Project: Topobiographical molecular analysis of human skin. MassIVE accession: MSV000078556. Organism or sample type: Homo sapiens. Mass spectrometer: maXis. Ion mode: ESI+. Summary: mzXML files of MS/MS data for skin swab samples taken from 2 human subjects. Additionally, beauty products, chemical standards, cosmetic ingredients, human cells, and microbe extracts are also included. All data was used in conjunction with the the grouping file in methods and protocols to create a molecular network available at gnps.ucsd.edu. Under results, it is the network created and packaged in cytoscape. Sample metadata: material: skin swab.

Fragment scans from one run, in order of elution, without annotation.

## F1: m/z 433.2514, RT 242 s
111.0445;30 | 113.0603;23 | 143.1120;18 | 147.0802;17 | 155.0704;100 | 173.0829;19 | 217.1086;43 | 261.1075;28 | 389.1790;56 | 414.2221;19

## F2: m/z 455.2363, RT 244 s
105.0652;14 | 163.0763;18 | 209.0564;14 | 281.0939;15 | 303.1227;20 | 315.1201;18 | 334.1479;15 | 337.1630;18 | 338.6745;19 | 453.2132;100

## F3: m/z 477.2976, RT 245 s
105.0327;30 | 106.0359;5 | 117.0912;21 | 123.0409;4 | 163.0754;100 | 164.0783;12 | 165.0770;3 | 239.1265;65 | 240.1308;12 | 445.2374;3

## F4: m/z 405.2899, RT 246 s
125.0954;20 | 171.1002;35 | 189.1132;20 | 217.1440;65 | 227.1300;25 | 245.1373;62 | 246.1423;27 | 369.2237;50 | 387.2385;100 | 388.2398;25

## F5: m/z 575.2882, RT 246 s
155.1051;5 | 261.1104;53 | 262.1109;12 | 337.1046;100 | 337.1958;10 | 338.1082;25 | 358.0766;7 | 365.1420;6 | 421.1326;6 | 573.1747;7

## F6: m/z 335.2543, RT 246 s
105.0307;39 | 137.0548;53 | 140.9865;42 | 142.0912;44 | 150.0650;100 | 209.0998;47 | 239.0465;39 | 255.1139;41 | 304.1485;41 | 333.2058;48

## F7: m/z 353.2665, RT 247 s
93.0690;36 | 105.0287;30 | 114.0854;32 | 152.1113;30 | 183.1099;36 | 207.1409;30 | 273.0690;33 | 277.2210;46 | 351.1757;38 | 351.2098;100

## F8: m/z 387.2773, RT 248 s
125.0950;61 | 143.1050;34 | 171.1043;100 | 189.1094;41 | 199.1369;33 | 295.1993;27 | 351.2203;29 | 369.2306;61 | 370.2349;32 | 385.2608;39

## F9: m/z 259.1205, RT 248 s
106.0855;68 | 107.0370;22 | 123.1214;22 | 153.0249;23 | 164.0778;57 | 173.1548;24 | 175.0042;25 | 191.1077;29 | 199.1706;100 | 202.1693;24

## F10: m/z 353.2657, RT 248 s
99.0506;34 | 149.1321;35 | 211.0161;35 | 215.1925;34 | 249.1475;37 | 289.1107;40 | 298.1891;34 | 333.2017;34 | 351.1681;43 | 351.2102;100

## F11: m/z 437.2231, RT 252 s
125.0614;15 | 127.0750;15 | 163.0740;13 | 236.1384;15 | 295.1520;12 | 317.1337;22 | 377.1573;100 | 378.1591;18 | 435.1626;15 | 435.2716;41

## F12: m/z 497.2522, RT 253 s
117.0685;8 | 133.1019;9 | 215.1108;6 | 259.0918;21 | 261.1096;100 | 262.1119;18 | 267.1480;6 | 296.1780;9 | 437.1781;10 | 481.2477;7
